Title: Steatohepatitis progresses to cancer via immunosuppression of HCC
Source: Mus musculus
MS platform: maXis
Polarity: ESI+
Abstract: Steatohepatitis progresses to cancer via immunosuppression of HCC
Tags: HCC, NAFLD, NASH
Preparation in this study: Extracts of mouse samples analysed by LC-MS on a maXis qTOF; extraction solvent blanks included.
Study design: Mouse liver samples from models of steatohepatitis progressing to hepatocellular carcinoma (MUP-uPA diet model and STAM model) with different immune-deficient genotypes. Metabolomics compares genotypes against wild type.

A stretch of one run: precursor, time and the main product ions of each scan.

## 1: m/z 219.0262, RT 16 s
219.026  100
150.016  21
203.101  21
138.060  20
159.055  20
177.055  14
135.041  14
161.096  14
82.945  12
178.055  12
98.921  10
201.024  9

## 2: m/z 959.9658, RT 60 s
959.961  100
957.981  17
957.805  9
661.027  8
770.035  8
658.776  7
388.870  7
528.615  6
743.311  6
405.920  5
846.273  5
649.028  5
819.971  5
415.037  5

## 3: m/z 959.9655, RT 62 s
959.964  100
527.005  11
334.351  11
826.974  11
879.982  9
509.868  9
589.707  8
727.294  8
889.492  8
564.426  8
206.966  7
599.945  7
724.386  7
217.958  6

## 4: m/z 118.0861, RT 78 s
118.086  100
77.006  6

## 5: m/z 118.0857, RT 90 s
118.087  100
115.503  14

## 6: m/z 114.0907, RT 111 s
114.091  100
90.949  5

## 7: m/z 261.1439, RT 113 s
261.140  100
159.094  24
86.099  12
129.073  12
209.081  12
111.030  11
142.048  11
221.148  11
84.078  11
111.079  11
228.101  11
244.128  11
217.009  10
129.147  10

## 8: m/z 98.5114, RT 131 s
96.010  100
87.005  77
93.019  34

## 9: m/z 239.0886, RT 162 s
239.088  100
213.111  15
136.862  14
204.058  12
180.021  11
132.079  11
121.099  11
184.104  10
196.074  9
133.094  9
197.005  7
218.020  5

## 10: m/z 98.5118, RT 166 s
98.511  100
96.010  70
87.001  51
86.174  9
87.683  6
88.703  4

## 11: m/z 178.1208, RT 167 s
178.124  100
167.022  16
117.032  15
149.014  12
135.113  11
92.054  10
91.051  9
119.049  8
114.970  5

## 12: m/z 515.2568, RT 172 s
515.258  100
279.115  40
251.123  24
446.260  14
104.051  12
207.101  8
120.085  8
446.170  7
206.099  7
450.736  7
506.759  6
181.094  6
282.148  6
248.157  6

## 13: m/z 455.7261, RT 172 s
110.071  100
136.077  83
237.125  78
455.730  65
120.079  52
437.889  46
166.063  44
162.103  43
200.105  41
235.119  40
438.221  39
84.080  39
130.083  39
451.221  35

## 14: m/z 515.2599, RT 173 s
515.256  100
279.112  32
506.755  24
251.120  23
147.111  16
350.150  15
187.105  14
411.257  14
233.166  14
374.098  14
263.840  12
446.260  12
506.250  12
301.919  11

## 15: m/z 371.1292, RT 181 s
166.087  100
132.101  49
148.076  38
291.167  30
167.095  18
147.120  16
110.070  15
180.887  15
292.190  14
229.096  12
245.143  11
305.666  11
136.071  10
192.187  10

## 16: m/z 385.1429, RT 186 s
303.170  100
180.102  82
124.076  15
304.173  12
120.079  11
81.068  10
330.103  10
303.136  10
302.155  9
367.240  8
287.815  7
191.110  7
304.095  7
332.208  7

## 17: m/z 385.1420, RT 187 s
303.172  100
180.100  87
304.171  27
124.076  17
305.180  10
116.071  7
316.929  7
157.133  6
341.039  6
181.110  6
253.202  6
325.178  5
179.081  5
319.246  5

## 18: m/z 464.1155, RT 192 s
377.139  100
441.096  67
359.127  48
236.058  36
341.121  28
254.064  20
230.080  17
342.922  17
272.079  17
458.878  15
437.864  14
379.156  14
456.228  13
287.141  13

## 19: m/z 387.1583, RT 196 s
180.103  100
305.189  29
181.105  13
303.169  7
306.190  6
180.055  3
360.252  3
385.229  3
116.073  3
383.837  3
305.149  3
182.109  3
317.880  2
304.178  2

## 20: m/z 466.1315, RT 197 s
379.153  100
443.117  72
254.068  44
236.058  32
361.147  26
441.101  25
272.076  25
359.123  24
367.186  21
343.141  20
180.105  15
200.061  15
189.136  13
285.774  13

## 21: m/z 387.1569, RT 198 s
180.102  100
305.184  24
303.168  21
306.196  12
134.096  10
181.104  9
385.227  8
126.092  5
385.165  5
361.145  5
135.100  5
353.237  5
164.015  5
120.076  4

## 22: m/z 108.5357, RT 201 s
87.004  100
96.006  62
78.000  22
86.004  19
95.010  17

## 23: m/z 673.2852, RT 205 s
673.291  100
344.168  68
548.204  25
468.251  21
588.535  18
355.162  16
418.433  15
425.678  15
541.072  15
330.935  14
595.298  14
362.158  14
446.835  14
430.150  13

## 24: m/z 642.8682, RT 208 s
642.872  100
295.143  25
212.103  20
641.329  19
251.109  13
136.077  12
486.307  12
183.151  10
594.160  10
567.073  9
621.204  9
255.142  9
173.095  9
329.167  9

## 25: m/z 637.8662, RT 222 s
637.869  100
227.176  43
199.177  22
326.238  17
588.375  14
86.094  13
404.224  11
524.783  10
244.103  9
213.163  8
511.004  8
434.773  7
426.303  6
558.293  6

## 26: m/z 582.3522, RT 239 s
133.086  100
177.111  64
89.059  41
221.138  37
265.163  33
579.313  24
579.832  23
155.100  20
209.105  16
243.154  15
297.156  15
149.019  15
533.261  15
525.785  14

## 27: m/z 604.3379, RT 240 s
604.337  100
601.849  19
339.221  9
188.108  8
593.846  6
487.183  5
601.208  5
232.126  5
602.359  5
359.082  4
525.219  4
166.083  4
265.117  4
562.166  4

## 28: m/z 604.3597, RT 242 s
133.085  100
89.059  95
177.110  53
155.101  48
87.042  32
243.151  22
107.066  21
102.066  20
221.139  18
199.128  16
353.216  16
602.347  13
359.116  12
601.981  12

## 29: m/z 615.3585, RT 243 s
133.087  100
177.112  89
89.059  46
254.142  43
166.091  37
276.157  35
210.115  30
615.358  25
612.889  25
281.162  20
529.072  19
232.132  18
477.781  18
300.149  18

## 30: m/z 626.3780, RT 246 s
177.113  100
265.167  90
133.085  80
221.137  66
243.149  51
623.860  39
117.091  37
409.013  36
469.046  35
623.328  35
89.060  33
287.170  30
616.375  29
311.210  28

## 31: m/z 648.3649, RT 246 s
648.360  100
646.402  12
645.885  12
645.339  10
637.396  7
646.357  6
166.085  5
587.771  4
589.776  4
177.110  4
637.887  4
298.166  3
553.922  3
598.305  3

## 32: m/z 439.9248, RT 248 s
89.059  100
437.897  92
133.084  78
438.234  76
124.080  62
144.075  58
177.111  45
188.102  38
166.087  36
221.140  24
155.099  21
339.234  17
164.101  17
383.186  16

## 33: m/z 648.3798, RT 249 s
133.086  100
645.870  64
646.389  47
89.059  45
177.112  43
221.138  43
263.139  42
645.313  38
243.151  36
645.344  36
309.195  34
581.706  32
583.699  30
274.166  29

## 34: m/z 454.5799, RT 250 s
452.907  100
144.077  34
207.055  24
89.059  23
210.115  21
329.168  19
422.942  19
424.030  18
159.113  18
452.227  18
452.333  18
219.122  16
443.189  16
446.810  16

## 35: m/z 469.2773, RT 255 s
133.087  100
89.059  83
177.113  54
155.101  30
188.101  27
221.139  26
146.096  23
80.055  22
168.104  18
243.155  18
210.116  14
144.080  13
124.083  13
166.098  13

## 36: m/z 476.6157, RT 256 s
133.086  100
177.109  99
89.058  89
199.127  50
221.140  43
102.068  42
155.100  34
80.055  27
166.094  26
124.078  26
87.041  24
146.093  19
175.085  17
144.077  17

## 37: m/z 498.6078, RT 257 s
498.607  100
496.602  50
496.934  49
232.127  8
188.105  8
89.059  6
133.085  6
481.253  5
491.276  5
166.090  5
177.112  5
161.064  5
320.180  5
436.259  4

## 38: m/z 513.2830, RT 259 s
513.282  100
511.613  49
511.276  49
133.085  11
89.059  10
144.079  8
166.087  8
505.952  8
232.131  6
506.292  6
177.112  5
265.140  4
188.103  4
472.159  4

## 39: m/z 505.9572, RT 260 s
177.110  100
188.105  87
166.090  84
89.058  76
144.075  64
232.132  58
210.112  56
133.087  45
221.132  30
276.151  29
504.284  26
219.119  26
482.255  22
491.268  21

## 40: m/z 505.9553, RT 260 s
133.085  100
89.058  94
177.113  69
124.082  36
210.117  27
221.138  21
144.078  21
102.066  16
166.089  14
175.094  14
276.155  13
155.097  12
309.171  12
188.112  11

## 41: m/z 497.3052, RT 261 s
89.060  100
155.102  58
133.087  54
177.111  50
199.128  45
188.104  41
166.090  35
102.067  30
80.054  29
243.141  25
221.139  24
124.081  23
210.116  21
404.431  18

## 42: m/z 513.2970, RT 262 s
511.612  100
133.085  96
177.114  84
89.059  63
166.091  55
210.120  45
221.140  45
199.127  40
146.098  35
511.281  34
144.078  32
188.104  32
287.170  21
254.144  17

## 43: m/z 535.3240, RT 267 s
133.086  100
177.112  71
89.060  64
124.080  28
221.139  26
155.099  21
199.124  17
102.068  16
243.152  12
131.069  10
146.097  10
188.103  10
80.053  7
178.113  7

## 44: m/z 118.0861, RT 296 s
118.087  100
117.078  10
117.527  8
117.965  6
118.399  6
117.801  4

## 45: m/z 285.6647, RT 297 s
260.146  100
272.155  98
242.135  66
251.138  53
224.124  48
263.155  37
215.121  22
206.112  17
262.110  16
233.129  16
242.060  15
231.091  14
262.865  14
79.054  13

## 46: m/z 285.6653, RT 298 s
224.125  100
260.147  83
215.123  50
251.140  48
233.130  48
242.136  36
272.157  36
206.115  21
274.156  20
254.146  16
283.159  14
200.113  12
236.134  10
269.150  10

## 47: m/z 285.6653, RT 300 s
224.124  100
233.131  87
251.139  78
283.161  70
242.135  69
215.119  58
260.144  55
206.116  53
272.155  45
274.156  38
254.144  14
213.166  12
144.065  12
269.153  11

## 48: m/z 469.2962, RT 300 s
447.244  100
446.282  86
465.255  72
457.787  70
428.269  44
355.263  40
458.289  40
448.786  38
410.257  36
446.783  36
419.264  33
429.232  32
437.279  29
410.763  25

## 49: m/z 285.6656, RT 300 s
224.126  100
260.146  98
233.128  55
272.156  47
242.136  43
251.143  36
283.164  35
274.155  34
215.124  26
206.115  24
191.108  19
263.150  17
194.095  9
195.117  9

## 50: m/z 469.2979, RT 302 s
447.239  100
457.785  73
355.266  70
429.229  69
446.272  68
465.250  67
419.264  54
373.273  31
411.222  30
448.780  28
449.293  28
448.252  27
356.275  25
401.251  24

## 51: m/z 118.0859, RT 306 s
118.084  100
98.512  8
105.518  7
114.523  7

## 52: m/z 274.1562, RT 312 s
263.150  100
233.131  99
272.158  84
198.089  58
242.133  56
259.102  46
232.122  45
165.068  39
241.126  36
85.064  35
265.872  35
215.123  34
178.080  33
221.120  32

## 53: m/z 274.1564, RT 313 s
272.153  100
233.130  88
224.126  65
263.149  60
245.142  55
186.138  43
147.115  40
264.138  34
223.103  32
81.066  29
97.109  28
232.114  28
133.106  27
260.146  27

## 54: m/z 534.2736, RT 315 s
511.262  100
465.252  49
483.262  38
493.254  30
520.026  26
500.478  23
447.237  22
512.263  21
484.262  19
429.234  17
428.980  16
146.090  15
147.122  15
269.170  15

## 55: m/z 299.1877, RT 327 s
299.187  100
204.087  10
223.093  10
224.890  10
265.115  10
76.928  9
251.163  9
266.947  9
84.080  8
286.208  8
223.068  7
201.047  7
257.244  7
265.159  7

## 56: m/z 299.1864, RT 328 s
299.189  100
280.124  16
113.060  16
277.127  12
239.097  8
208.074  8
255.202  8
255.056  7
121.026  6

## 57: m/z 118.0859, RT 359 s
118.084  100
108.505  13
105.534  6

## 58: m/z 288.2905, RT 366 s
288.290  100
117.133  14
264.088  13
156.050  13
248.144  12
178.125  12
173.131  11
231.182  10
268.162  10
271.123  9
188.071  9
219.113  9
240.904  9
187.065  9

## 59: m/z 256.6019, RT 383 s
135.079  100
178.058  36
254.096  26
169.052  24
98.969  17
236.096  17
245.087  17
226.023  16
227.090  16
225.016  15
105.029  14
133.960  14
100.955  14
214.074  14

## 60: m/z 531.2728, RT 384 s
119.085  100
531.274  20
133.064  14
120.089  10
263.128  10
397.199  6
135.079  5
134.068  3
411.185  3
307.117  3
111.043  2
118.085  2
129.055  2
243.102  2

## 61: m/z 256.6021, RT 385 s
245.095  100
135.082  69
169.053  56
254.099  45
136.081  44
156.044  25
178.057  23
236.089  19
109.101  18
195.141  16
198.118  16
199.100  16
107.085  15
207.007  15

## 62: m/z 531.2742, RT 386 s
119.085  100
531.272  28
263.128  11
133.064  9
120.090  6
415.207  5
397.199  5
118.085  5
307.117  4
411.187  4
129.053  3
135.078  2
264.135  2
398.204  2

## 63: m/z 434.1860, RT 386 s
119.085  100
415.210  52
367.148  50
300.113  43
434.185  34
135.080  33
233.076  25
281.138  15
120.088  14
416.213  13
367.651  13
166.040  12
175.045  10
136.082  7

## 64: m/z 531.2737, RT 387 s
119.085  100
531.277  29
133.067  15
120.091  12
263.125  12
397.194  11
307.115  9
411.184  7
415.211  7
118.083  6
115.053  4
135.079  4
243.091  4
134.067  3

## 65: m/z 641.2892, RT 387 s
434.185  100
434.687  50
300.111  28
435.187  25
119.085  20
233.077  16
367.152  15
367.654  14
436.181  6
161.094  5
220.070  5
435.683  5
169.051  4
185.014  4

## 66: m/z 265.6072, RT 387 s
245.096  100
178.060  58
135.078  43
254.102  39
169.056  35
236.091  31
148.046  16
136.088  13
230.040  13
233.033  12
236.067  12
254.071  11
163.974  9
244.963  9

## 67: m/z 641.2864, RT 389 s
434.183  100
434.689  37
300.111  31
119.085  17
435.187  14
233.078  10
367.146  8
275.045  7
453.173  6
131.021  6
166.040  5
435.693  5
367.654  5
138.026  5

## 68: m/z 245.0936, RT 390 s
236.084  100
245.095  84
169.051  46
178.058  37
156.043  30
196.095  24
149.009  19
135.081  18
193.057  18
150.045  16
144.981  15
81.075  14
123.032  14
163.053  14

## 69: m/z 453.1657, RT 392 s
453.165  100
405.739  17
393.762  14
451.235  14
320.090  12
423.163  12
131.058  12
372.189  12
432.331  12
163.073  11
212.225  11
383.127  11
416.245  11
107.077  11

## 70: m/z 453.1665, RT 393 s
453.167  100
162.043  12
359.252  12
288.219  12
326.171  11
290.118  10
199.067  10
244.064  10
417.259  10
433.336  10
169.043  9
228.048  9
248.053  9
279.012  9

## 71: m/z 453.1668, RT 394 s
453.170  100
132.989  15
137.134  12
270.924  12
139.069  12
301.083  12
431.245  12
80.053  11
227.073  10
423.993  10
440.023  10
273.070  10
413.235  10
206.998  10

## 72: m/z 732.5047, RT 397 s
318.300  100
319.304  20
300.289  10
282.280  6
732.504  5
320.299  3
301.293  2
252.266  2
283.286  1
437.183  1

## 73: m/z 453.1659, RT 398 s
453.168  100
450.368  15
446.930  15
370.206  13
415.315  13
143.000  13
313.273  13
184.074  12
359.244  12
366.117  12
114.057  12
337.188  12
173.129  11
216.215  11

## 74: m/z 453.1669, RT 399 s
453.169  100
421.282  21
392.220  17
415.320  17
184.092  15
451.191  14
404.275  14
415.280  13
109.101  12
421.699  12
153.089  12
429.222  11
283.289  10
420.249  10

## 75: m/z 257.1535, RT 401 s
225.134  100
234.138  90
246.147  64
237.142  28
184.092  17
107.084  16
170.079  11
243.141  11
95.088  10
235.145  10
198.112  10
133.102  9
93.069  9
164.076  8

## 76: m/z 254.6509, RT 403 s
225.131  100
234.138  94
95.085  42
197.111  39
161.074  25
237.142  25
206.105  22
204.103  22
241.073  22
153.052  17
203.115  17
112.036  17
168.044  17
233.131  17

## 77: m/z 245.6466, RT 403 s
234.142  100
225.133  53
216.132  48
106.997  46
225.023  43
236.843  43
172.951  38
124.088  37
231.095  37
214.080  36
93.069  34
237.141  31
107.085  28
110.104  28

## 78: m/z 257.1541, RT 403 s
234.137  100
225.134  96
246.145  41
170.077  31
243.145  24
95.085  20
171.085  16
157.070  15
198.111  14
188.093  11
107.084  10
150.063  10
81.067  10
175.092  10

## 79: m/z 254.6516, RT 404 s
225.135  100
246.148  75
234.139  64
216.127  33
91.053  31
162.088  31
83.087  29
243.143  25
179.109  23
199.107  23
119.087  22
150.061  22
142.063  21
161.078  21

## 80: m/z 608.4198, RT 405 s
608.420  100
357.280  66
431.249  50
467.265  35
449.257  31
413.239  23
450.266  23
414.232  23
599.919  18
358.285  15
590.415  13
606.296  13
606.396  13
451.274  10

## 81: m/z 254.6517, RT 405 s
225.133  100
234.138  86
216.128  23
236.744  21
243.139  21
184.098  20
235.032  19
233.130  17
144.059  17
198.102  16
251.089  16
160.121  14
168.080  14
233.101  13

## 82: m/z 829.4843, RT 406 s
437.193  100
438.195  24
299.257  11
440.276  8
441.282  3
300.263  3
631.908  3
439.199  2
437.255  2
645.847  2
303.121  2
589.825  2
825.519  2
437.109  1

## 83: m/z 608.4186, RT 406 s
608.415  100
357.280  86
449.258  72
431.245  45
358.280  42
450.257  33
467.265  27
413.237  24
395.227  20
432.257  19
81.069  17
543.766  17
447.240  15
285.248  14

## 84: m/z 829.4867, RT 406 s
437.193  100
438.196  29
299.257  10
440.275  9
439.208  5
829.490  3
357.287  2
441.279  2
435.179  2
631.912  2
405.201  2
632.420  2
633.332  2
826.591  2

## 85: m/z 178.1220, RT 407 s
118.082  100
130.999  97
119.046  90
145.045  77
81.077  74

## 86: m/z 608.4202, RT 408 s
357.278  100
608.422  81
449.250  42
339.268  34
431.249  26
171.118  22
467.264  20
235.164  18
207.138  17
458.232  17
281.317  16
395.228  16
433.258  16
257.236  15

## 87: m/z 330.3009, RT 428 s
87.067  100
166.075  100
311.293  95
83.086  89
290.130  89
165.034  87
158.939  84
220.075  84
278.836  84
280.083  84
123.115  79
270.279  74
214.854  71
301.097  68

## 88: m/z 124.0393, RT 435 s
124.038  100
84.948  6

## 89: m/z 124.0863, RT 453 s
124.089  100
120.956  13

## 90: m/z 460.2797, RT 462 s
417.242  100
165.092  16
418.240  15
399.235  13
176.999  12
195.005  11
386.244  11
205.156  11
229.127  10
419.246  10
161.961  9
193.119  9
415.224  9
339.219  9

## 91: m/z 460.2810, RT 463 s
460.285  100
417.235  70
176.989  26
418.245  23
195.001  18
335.155  18
438.293  15
221.164  15
289.280  14
279.010  13
434.845  13
161.132  13
373.186  12
445.289  12
